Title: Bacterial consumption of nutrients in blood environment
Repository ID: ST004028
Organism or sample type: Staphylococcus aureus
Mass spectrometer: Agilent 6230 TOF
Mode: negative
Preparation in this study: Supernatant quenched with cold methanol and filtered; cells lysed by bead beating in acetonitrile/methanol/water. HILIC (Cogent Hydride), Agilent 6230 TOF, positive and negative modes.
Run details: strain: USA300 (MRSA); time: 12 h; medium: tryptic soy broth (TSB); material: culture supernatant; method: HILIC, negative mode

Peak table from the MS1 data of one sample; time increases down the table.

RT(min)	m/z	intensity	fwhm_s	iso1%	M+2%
12.90	388.172	5.3e3	5	-	-
12.91	174.962	5.4e3	6	-	-
12.95	757.456	7.5e3	5	-	-
12.95	849.939	5.7e3	6	77	-
12.96	399.236	6.4e3	5	-	-
12.96	323.070	6.3e3	208	-	-
12.98	663.268	7.9e3	5	-	-
13.00	1011.507	2.3e4	6	58	21
13.00	485.225	1.7e4	5	27	-
13.00	1033.491	1.4e4	6	-	-
13.00	838.455	7.8e3	7	121	-
13.03	153.973	5.6e3	101	-	-
13.03	135.028	5.5e3	159	-	-
13.05	781.423	1.5e4	5	42	39
13.05	90.133	1.1e4	9	-	-
13.10	757.447	2.9e4	5	49	14
13.10	885.506	6.2e3	6	-	-
13.13	592.274	6.9e3	6	-	-
13.15	324.941	2.5e4	40	-	-
13.15	622.284	6.7e3	6	56	-
13.16	196.943	2.9e4	41	-	-
13.16	214.960	1.8e4	37	-	-
13.16	168.948	1.7e4	40	-	-
13.16	198.943	1.1e4	34	-	-
13.16	231.954	5.8e3	28	-	-
13.18	296.950	1.2e4	12	-	-
13.18	298.934	8.3e3	9	-	-
13.18	152.979	7.7e3	39	-	-
13.18	232.939	7.4e3	18	-	-
13.18	229.964	5.5e3	20	-	-
13.18	407.168	5.3e3	61	-	-
13.20	222.984	7.9e3	38	-	-
13.21	212.963	2.0e4	41	11	-
13.23	274.949	1.9e4	142	-	-
13.23	308.940	1.8e4	95	-	-
13.25	232.938	7.5e3	7	-	-
13.26	264.938	1.4e4	168	-	-
13.26	357.036	1.2e4	69	20	-
13.30	272.965	7.1e3	82	-	-
13.31	134.890	3.0e4	159	-	-
13.31	280.937	1.4e4	158	-	-
13.33	144.922	3.2e4	158	-	-
13.33	136.889	1.2e4	46	-	-
13.33	186.917	6.8e3	39	-	-
13.35	222.904	6.3e3	30	-	-
13.36	90.136	1.0e4	6	-	-
13.36	298.925	8.2e3	21	-	-
13.36	1037.995	6.2e3	20	-	-
13.38	246.926	2.7e4	28	11	-
13.38	246.959	2.2e4	28	-	-
13.38	154.909	6.7e3	8	-	-
13.38	157.975	6.2e3	15	-	-
13.40	232.936	6.3e3	6	-	-
13.41	314.925	7.9e3	68	-	-
13.43	985.462	7.3e3	14	120	-
13.45	236.961	1.2e4	33	-	-
13.48	1051.483	8.3e3	15	125	-
13.50	232.931	6.7e3	12	-	-
13.53	1050.982	8.0e3	17	-	-
13.56	215.870	8.4e3	154	-	-
13.60	296.973	1.3e4	13	-	-
13.60	342.934	5.7e3	55	-	-
13.61	296.905	1.3e4	24	-	-
13.61	111.870	8.0e3	18	-	-
13.61	1037.989	7.9e3	30	-	-
13.61	288.860	5.3e3	29	-	-
13.65	267.848	8.0e3	150	-	-
13.66	163.896	8.6e3	149	-	-
13.68	374.923	1.9e4	151	-	-
13.68	414.988	6.1e3	52	-	-
13.71	358.927	1.9e4	143	20	16
13.75	265.851	1.2e4	154	-	-
13.75	201.801	5.9e3	139	-	-
13.76	222.898	6.6e3	9	-	-
13.78	1021.608	7.9e3	9	-	-
13.80	261.813	6.6e3	143	-	-
13.88	258.818	1.1e4	141	-	-
13.88	252.982	7.8e3	115	-	-
13.88	232.928	6.0e3	12	-	-
13.90	296.907	1.5e4	108	-	-
13.90	298.912	6.2e3	17	-	-
13.91	222.894	6.0e3	16	-	-
13.93	210.962	2.2e4	60	-	-
13.96	136.887	1.0e4	111	-	-
13.96	174.979	8.6e3	82	-	-
13.96	357.027	7.8e3	14	-	-
13.96	472.927	5.7e3	14	-	-
13.96	364.898	5.3e3	6	-	-
13.98	156.014	5.2e3	217	-	-
14.00	153.867	1.1e4	141	-	-
14.00	212.963	7.2e3	59	-	-
14.03	1021.620	8.1e3	8	-	-
14.05	90.138	1.0e4	6	-	-
14.05	292.940	5.9e3	160	-	-
14.11	1021.644	7.6e3	10	-	-
14.11	222.897	5.7e3	15	-	-
14.15	116.928	1.0e4	144	-	-
14.15	472.929	5.5e3	26	-	-
14.18	340.926	9.1e3	142	-	-
14.21	137.006	5.9e3	103	-	-
